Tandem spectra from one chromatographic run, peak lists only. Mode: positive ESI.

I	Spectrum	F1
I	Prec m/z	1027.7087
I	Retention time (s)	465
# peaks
1027.7104 | 100
//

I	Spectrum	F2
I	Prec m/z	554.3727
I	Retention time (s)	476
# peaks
389.2526 | 2
554.3710 | 100
//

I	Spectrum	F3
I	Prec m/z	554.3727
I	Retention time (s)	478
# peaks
175.1336 | 1
331.2115 | 1
389.2489 | 1
447.2905 | 1
505.3285 | 2
551.3647 | 2
552.3652 | 1
554.3714 | 100
//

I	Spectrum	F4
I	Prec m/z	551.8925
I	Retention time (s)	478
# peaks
117.0883 | 64
313.2020 | 56
331.2136 | 44
389.2523 | 42
447.3004 | 100
//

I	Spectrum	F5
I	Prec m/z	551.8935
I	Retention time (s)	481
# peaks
117.0904 | 100
447.2913 | 83
//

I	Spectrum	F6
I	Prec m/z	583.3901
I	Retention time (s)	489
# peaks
583.3307 | 5
583.3893 | 100
//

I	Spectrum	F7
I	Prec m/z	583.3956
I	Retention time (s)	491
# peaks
331.2079 | 2
389.2547 | 2
558.0244 | 1
580.8856 | 2
583.3922 | 100
//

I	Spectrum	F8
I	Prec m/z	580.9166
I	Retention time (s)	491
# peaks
313.1971 | 100
389.2593 | 66
447.2888 | 67
505.3333 | 68
563.3798 | 100
//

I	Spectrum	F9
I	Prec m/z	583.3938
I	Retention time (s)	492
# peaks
117.0907 | 1
175.1335 | 1
313.1987 | 1
331.2058 | 1
389.2556 | 2
447.2918 | 3
505.3315 | 2
563.3770 | 1
580.3775 | 2
583.3929 | 100
//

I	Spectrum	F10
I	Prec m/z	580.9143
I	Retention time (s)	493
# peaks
175.1334 | 48
313.2037 | 48
331.2074 | 52
389.2519 | 70
390.2570 | 47
447.2927 | 100
448.2968 | 50
505.3332 | 65
//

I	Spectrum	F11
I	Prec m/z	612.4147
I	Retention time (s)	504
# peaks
117.0910 | 2
505.3382 | 3
612.4140 | 100
//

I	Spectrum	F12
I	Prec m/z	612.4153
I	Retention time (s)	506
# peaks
117.0900 | 1
186.1276 | 1
313.2016 | 1
331.2218 | 1
389.2551 | 2
447.2944 | 2
505.3350 | 2
612.4147 | 100
//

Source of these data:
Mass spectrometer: impact
Sample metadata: run type: blank; method: C18 RP-UHPLC, Bruker Maxis Impact, positive mode LC-MS/MS
Repository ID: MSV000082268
